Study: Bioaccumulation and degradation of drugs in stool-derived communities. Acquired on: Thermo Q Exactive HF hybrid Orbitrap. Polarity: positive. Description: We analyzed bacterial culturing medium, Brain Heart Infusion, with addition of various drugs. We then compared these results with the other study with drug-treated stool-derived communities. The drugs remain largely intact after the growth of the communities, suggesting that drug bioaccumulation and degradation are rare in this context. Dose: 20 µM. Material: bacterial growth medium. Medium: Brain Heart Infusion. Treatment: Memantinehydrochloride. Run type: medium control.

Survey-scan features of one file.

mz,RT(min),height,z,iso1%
179.495,1.44,4.0e5,-,-
299.032,1.44,3.9e5,-,-
81.045,1.44,3.6e5,-,-
195.076,1.44,3.9e6,-,-
181.172,1.44,1.7e6,-,-
93.070,1.44,1.2e6,-,-
221.201,1.44,7.1e5,-,-
135.117,1.44,5.9e5,-,-
169.097,1.44,3.4e5,-,-
91.055,1.45,3.6e6,1,8
128.082,1.45,2.7e6,1,7
121.101,1.45,1.8e6,-,-
375.337,1.45,4.5e5,-,-
251.185,1.45,4.2e5,-,-
148.125,1.45,4.0e5,-,-
235.088,1.45,3.3e5,-,-
118.065,1.46,2.7e6,-,-
397.270,1.46,1.4e6,1,19
413.239,1.46,1.3e6,1,29
507.354,1.46,1.1e6,-,-
125.090,1.46,8.9e5,-,-
842.620,1.46,3.9e5,-,-
312.028,1.46,1.4e6,-,-
110.035,1.46,9.8e5,-,-
213.100,1.46,5.4e5,-,-
204.175,1.46,5.2e5,-,-
222.087,1.46,3.8e5,-,-
205.097,1.46,3.5e5,-,-
218.102,1.47,3.1e6,1,11
186.076,1.48,5.4e5,-,-
353.054,1.48,4.2e5,-,-
196.080,1.48,3.9e5,-,-
74.097,1.48,3.1e6,-,-
312.134,1.48,1.8e6,-,-
405.286,1.48,1.5e6,1,28
215.102,1.48,1.4e6,-,-
225.160,1.48,1.2e6,-,-
177.102,1.48,3.7e5,-,-
178.097,1.49,1.4e6,-,-
200.092,1.49,1.0e6,-,-
127.062,1.49,6.0e5,-,-
395.160,1.49,5.5e5,-,-
218.154,1.49,4.9e5,-,-
120.066,1.50,5.4e5,-,-
126.074,1.50,3.4e5,-,-
181.061,1.51,1.2e6,-,-
127.039,1.51,9.1e5,-,-
218.085,1.51,8.1e5,-,-
239.175,1.51,5.8e5,-,-
158.154,1.51,5.7e5,-,-
307.150,1.51,4.3e5,-,-
144.066,1.51,4.0e5,-,-
198.087,1.52,6.7e5,-,-
287.163,1.52,6.1e5,-,-
222.020,1.52,6.1e5,-,-
572.308,1.52,5.8e5,-,-
422.301,1.52,4.9e5,-,-
105.070,1.52,2.0e6,-,-
206.046,1.52,1.3e6,-,-
154.050,1.52,4.2e5,-,-
118.123,1.54,1.7e6,-,-
130.086,1.55,3.9e6,1,6
104.107,1.55,3.9e6,1,6
154.086,1.55,2.8e6,1,10
267.145,1.55,2.8e6,1,14
230.048,1.55,1.4e6,-,-
332.200,1.55,1.1e6,1,19
142.123,1.55,1.0e6,-,-
230.140,1.55,6.0e5,-,-
183.076,1.55,5.1e5,-,-
290.153,1.55,5.1e5,-,-
71.086,1.55,4.3e5,-,-
151.123,1.55,4.2e5,-,-
191.048,1.55,3.1e6,1,7
154.098,1.55,1.9e6,-,-
230.102,1.55,1.5e6,1,14
181.097,1.55,1.3e6,1,11
267.077,1.55,1.1e6,1,13
426.190,1.55,9.3e5,1,19
305.153,1.55,5.1e5,-,-
273.124,1.55,4.8e5,-,-
433.175,1.55,4.6e5,-,-
134.097,1.55,4.5e5,-,-
558.292,1.55,4.5e5,-,-
174.076,1.55,3.8e5,-,-
61.273,1.55,3.7e5,-,-
256.118,1.55,3.6e5,-,-
202.180,1.55,3.5e5,-,-
366.185,1.56,6.0e5,-,-
248.113,1.56,5.0e5,-,-
263.150,1.57,4.1e5,-,-
94.065,1.57,4.2e6,-,-
145.076,1.57,1.5e6,-,-
98.097,1.57,1.3e6,-,-
209.092,1.57,1.1e6,-,-
130.123,1.57,9.3e5,-,-
224.996,1.57,5.4e5,-,-
202.144,1.57,4.5e5,-,-
235.108,1.57,3.8e5,-,-
121.076,1.58,2.0e6,-,-
101.108,1.58,1.2e6,-,-
144.102,1.58,9.6e5,-,-
225.123,1.58,9.5e5,-,-
138.091,1.58,9.4e5,-,-
623.340,1.58,7.8e5,1,36
319.118,1.59,3.9e6,1,11
237.160,1.59,1.6e6,1,21
380.150,1.59,1.3e6,1,18
257.128,1.59,9.6e5,-,-
215.996,1.59,6.1e5,-,-
89.060,1.59,6.0e5,-,-
361.173,1.59,4.8e5,-,-
350.169,1.59,4.3e5,-,-
374.229,1.59,3.6e5,-,-
94.065,1.59,4.6e6,1,7
211.108,1.59,2.0e6,1,13
271.166,1.59,8.7e5,1,19
259.144,1.59,7.6e5,-,-
439.255,1.59,6.8e5,-,-
228.134,1.59,6.5e5,-,-
204.087,1.59,5.5e5,-,-
185.092,1.59,5.1e5,-,-
236.164,1.59,4.6e5,-,-
199.144,1.59,3.8e5,-,-
148.097,1.60,3.5e6,-,-
374.174,1.60,8.0e5,-,-
195.123,1.60,4.0e5,-,-
449.276,1.60,3.6e5,-,-
463.241,1.61,1.9e6,1,25
570.313,1.61,1.3e6,1,29
417.095,1.61,9.0e5,-,-
250.129,1.61,4.5e5,-,-
383.167,1.61,4.2e5,-,-
423.132,1.61,3.5e5,-,-
592.295,1.61,3.5e5,-,-
195.149,1.61,1.4e6,-,-
343.059,1.61,8.0e5,-,-
539.180,1.61,6.2e5,1,32
345.213,1.61,4.9e5,-,-
141.102,1.62,2.6e6,-,-
209.128,1.62,9.9e5,-,-
244.131,1.62,3.9e5,-,-
99.092,1.62,3.4e5,-,-
140.082,1.63,1.8e6,-,-
315.145,1.63,1.1e6,-,-
284.161,1.63,9.6e5,-,-
136.508,1.63,5.6e5,-,-
135.618,1.63,5.3e5,-,-
287.070,1.63,4.8e5,-,-
315.170,1.63,3.4e5,-,-
338.080,1.63,1.1e6,-,-
232.145,1.63,9.0e5,-,-
235.987,1.63,7.3e5,-,-
60.783,1.63,5.6e5,-,-
60.784,1.63,4.3e5,-,-
117.066,1.63,4.0e5,-,-
244.118,1.63,3.7e5,-,-
507.243,1.64,1.4e6,-,-
119.035,1.64,9.9e5,-,-
360.213,1.64,6.5e5,-,-
364.223,1.64,5.7e5,-,-
116.107,1.64,5.6e5,-,-
316.150,1.64,5.2e5,-,-
384.085,1.64,4.6e5,-,-
379.106,1.64,3.6e5,-,-
125.071,1.65,3.7e6,-,-
195.113,1.65,2.4e6,-,-
165.102,1.65,1.5e6,-,-
227.150,1.65,1.3e6,-,-
212.128,1.65,1.2e6,-,-
277.013,1.65,1.0e6,-,-
113.108,1.65,8.5e5,-,-
267.170,1.65,7.9e5,-,-
376.187,1.65,6.2e5,-,-
265.117,1.65,5.5e5,-,-
188.165,1.65,4.9e5,-,-
352.173,1.65,4.0e5,-,-
168.102,1.65,3.7e5,-,-
538.323,1.65,3.6e5,-,-
222.113,1.65,4.6e6,1,13
354.134,1.65,3.4e6,1,15
97.076,1.65,2.9e6,1,6
211.144,1.65,1.2e6,-,-
217.118,1.65,1.2e6,-,-
179.118,1.65,1.0e6,-,-
340.169,1.65,9.7e5,-,-
428.214,1.65,9.4e5,-,-
171.113,1.65,9.3e5,-,-
155.118,1.65,8.5e5,-,-
115.087,1.65,6.7e5,-,-
275.160,1.65,6.6e5,-,-
158.093,1.65,6.2e5,-,-
457.265,1.65,5.8e5,-,-
302.171,1.65,5.8e5,-,-
103.055,1.65,5.5e5,-,-
536.308,1.65,4.0e5,-,-
148.087,1.65,3.7e5,-,-
175.087,1.65,3.4e5,-,-
331.224,1.65,3.3e5,-,-
169.061,1.66,2.6e6,1,9
136.058,1.66,2.4e6,-,-
281.033,1.66,8.2e5,-,-
541.122,1.66,7.4e5,-,-
285.144,1.66,6.1e5,-,-
415.198,1.66,5.4e5,-,-
216.102,1.66,5.0e5,-,-
99.056,1.66,5.0e5,-,-
139.963,1.66,4.8e5,-,-
119.016,1.66,4.6e5,-,-
328.916,1.66,4.2e5,-,-
166.073,1.66,3.8e5,-,-
229.118,1.67,2.5e6,1,9
113.035,1.67,2.3e6,-,-
379.173,1.67,2.3e6,1,13
258.135,1.67,1.4e6,-,-
241.062,1.67,1.2e6,-,-
175.119,1.67,5.5e5,-,-
340.023,1.67,6.5e5,-,-
377.100,1.67,5.8e5,-,-
189.114,1.67,5.3e5,-,-
381.049,1.67,3.4e5,-,-
247.129,1.67,3.3e5,-,-
159.028,1.68,4.8e6,1,5
273.084,1.68,4.8e6,1,10
295.066,1.68,1.4e6,-,-
220.083,1.68,1.4e6,-,-
175.002,1.68,1.0e6,-,-
215.102,1.68,8.9e5,-,-
221.076,1.68,6.6e5,-,-
253.155,1.68,5.2e5,-,-
155.082,1.69,2.7e6,-,-
213.123,1.69,1.7e6,-,-
118.123,1.69,1.4e6,-,-
345.002,1.69,1.3e6,-,-
236.971,1.69,1.3e6,-,-
128.082,1.69,1.1e6,-,-
277.997,1.69,8.5e5,-,-
170.092,1.69,8.4e5,-,-
245.077,1.69,7.9e5,-,-
257.150,1.69,6.3e5,-,-
182.104,1.69,5.9e5,-,-
316.213,1.69,5.0e5,-,-
95.049,1.69,4.9e5,-,-
435.035,1.69,4.5e5,-,-
322.126,1.69,4.1e5,-,-
152.071,1.69,4.0e5,-,-
130.050,1.69,3.5e5,-,-
74.097,1.69,3.5e6,-,-
111.056,1.69,3.4e6,1,8
138.043,1.69,3.1e6,-,-
278.114,1.69,2.8e6,1,13
102.103,1.69,2.6e6,-,-
170.081,1.69,1.7e6,-,-
486.176,1.69,9.9e5,-,-
163.060,1.69,8.5e5,-,-
225.160,1.69,7.9e5,-,-
128.071,1.69,6.2e5,-,-
140.071,1.69,5.9e5,-,-
566.093,1.69,5.8e5,-,-
192.160,1.69,5.1e5,-,-
165.079,1.69,4.7e5,-,-
210.135,1.69,4.6e5,-,-
134.071,1.69,4.5e5,-,-
260.186,1.69,4.0e5,-,-
221.128,1.69,3.9e5,-,-
129.066,1.69,3.9e5,-,-
192.102,1.69,3.8e5,-,-
168.066,1.69,3.8e5,-,-
612.350,1.69,3.7e5,-,-
195.099,1.69,3.5e5,-,-
261.087,1.69,3.4e5,-,-
83.061,1.70,3.2e6,-,-
120.056,1.70,2.9e6,-,-
100.076,1.70,1.7e6,-,-
302.114,1.70,9.2e5,-,-
297.146,1.70,6.8e5,-,-
185.128,1.70,5.3e5,-,-
213.135,1.70,4.4e5,-,-
451.161,1.70,3.9e5,-,-
284.139,1.71,2.5e6,-,-
254.123,1.71,2.4e6,-,-
144.081,1.71,2.0e6,-,-
458.062,1.71,1.2e6,-,-
259.079,1.71,1.0e6,-,-
161.107,1.71,8.4e5,-,-
237.097,1.71,7.1e5,-,-
163.087,1.71,6.2e5,-,-
346.187,1.71,5.8e5,-,-
212.074,1.71,3.9e5,-,-
324.228,1.71,3.8e5,-,-
265.191,1.71,3.3e5,-,-
67.026,1.71,4.3e6,-,-
146.071,1.71,3.6e6,-,-
128.107,1.71,3.2e6,-,-
116.144,1.71,2.5e6,-,-
363.050,1.71,2.1e6,1,21
160.108,1.71,2.0e6,-,-
216.085,1.71,1.8e6,-,-
589.120,1.71,1.1e6,1,33
467.200,1.71,9.5e5,-,-
274.274,1.71,7.7e5,-,-
301.154,1.71,7.4e5,-,-
67.276,1.71,7.1e5,-,-
145.061,1.71,5.6e5,-,-
87.092,1.71,5.2e5,-,-
230.129,1.71,5.0e5,-,-
178.073,1.71,4.7e5,-,-
101.034,1.71,4.0e5,-,-
368.029,1.72,2.9e6,1,14
136.076,1.72,1.1e6,-,-
313.162,1.72,1.1e6,-,-
350.156,1.72,8.9e5,-,-
319.161,1.72,8.7e5,-,-
124.076,1.72,7.7e5,-,-
222.085,1.72,6.3e5,-,-
130.159,1.72,5.5e5,-,-
283.201,1.72,4.3e5,-,-
110.522,1.72,3.6e5,-,-
110.020,1.73,4.0e6,-,-
213.087,1.73,1.1e6,-,-
229.097,1.73,1.1e6,-,-
193.064,1.73,5.6e5,-,-
223.144,1.73,4.8e6,1,18
522.103,1.73,2.2e6,1,21
158.027,1.73,1.3e6,-,-
201.087,1.73,1.0e6,-,-
269.338,1.73,6.2e5,-,-
144.113,1.73,5.9e5,-,-
98.512,1.74,2.6e6,-,-
268.188,1.74,1.3e6,-,-
113.725,1.74,1.2e6,-,-
251.176,1.74,5.2e5,-,-
196.164,1.74,5.1e5,-,-
268.131,1.75,1.2e6,-,-
296.033,1.75,9.1e5,-,-
268.073,1.75,8.9e5,-,-
635.161,1.75,6.1e5,-,-
113.726,1.75,2.3e6,-,-
100.112,1.75,1.9e6,-,-
186.124,1.75,9.4e5,-,-
245.128,1.75,8.3e5,-,-
230.144,1.76,3.0e6,-,-
226.169,1.76,5.5e5,-,-
435.082,1.77,2.1e6,-,-
440.108,1.77,1.4e6,-,-
255.018,1.77,1.1e6,-,-
327.050,1.77,1.1e6,-,-
195.161,1.77,1.1e6,-,-
261.144,1.77,8.8e5,-,-
127.087,1.77,8.6e5,-,-
136.048,1.77,1.2e6,-,-
142.123,1.77,1.0e6,-,-
269.186,1.77,9.4e5,-,-
213.991,1.77,7.9e5,-,-
139.123,1.77,7.3e5,-,-
246.170,1.77,6.0e5,-,-
156.138,1.77,5.4e5,-,-
92.037,1.77,5.3e5,-,-
105.104,1.78,3.5e6,-,-
292.129,1.79,1.3e6,-,-
141.001,1.79,8.1e5,-,-
89.507,1.79,6.0e5,-,-
89.042,1.79,4.4e6,-,-
102.092,1.79,3.8e6,-,-
106.069,1.79,3.4e6,-,-
312.192,1.79,1.9e6,-,-
170.129,1.79,8.1e5,-,-
104.405,1.80,3.7e6,-,-
97.969,1.80,9.2e5,-,-
159.969,1.80,1.3e6,-,-
175.119,1.80,6.4e5,-,-
188.128,1.81,4.1e6,1,15
103.810,1.81,3.4e6,3,33
103.131,1.81,1.2e6,-,-
103.808,1.81,1.0e6,-,-
164.057,1.81,7.7e5,-,-
148.114,1.81,7.5e5,-,-
164.136,1.81,7.1e5,-,-
81.034,1.82,3.2e6,-,-
247.119,1.82,1.1e6,-,-
289.012,1.82,7.3e5,-,-
224.012,1.82,5.7e5,-,-
60.081,1.82,2.1e6,-,-
112.087,1.82,8.2e5,-,-
328.915,1.82,7.6e5,-,-
168.096,1.83,8.3e5,-,-
181.988,1.83,6.6e5,-,-
123.092,1.83,5.7e5,-,-
212.103,1.83,5.1e5,-,-
171.149,1.84,8.3e5,-,-
273.144,1.84,6.4e5,-,-
72.081,1.85,4.7e6,-,-
85.076,1.85,4.1e6,-,-
285.160,1.85,2.0e6,-,-
251.175,1.85,1.7e6,-,-
156.102,1.85,1.2e6,-,-
187.087,1.85,6.9e5,-,-
100.112,1.85,6.5e5,-,-
179.118,1.85,6.4e5,-,-
149.023,1.85,5.4e5,-,-
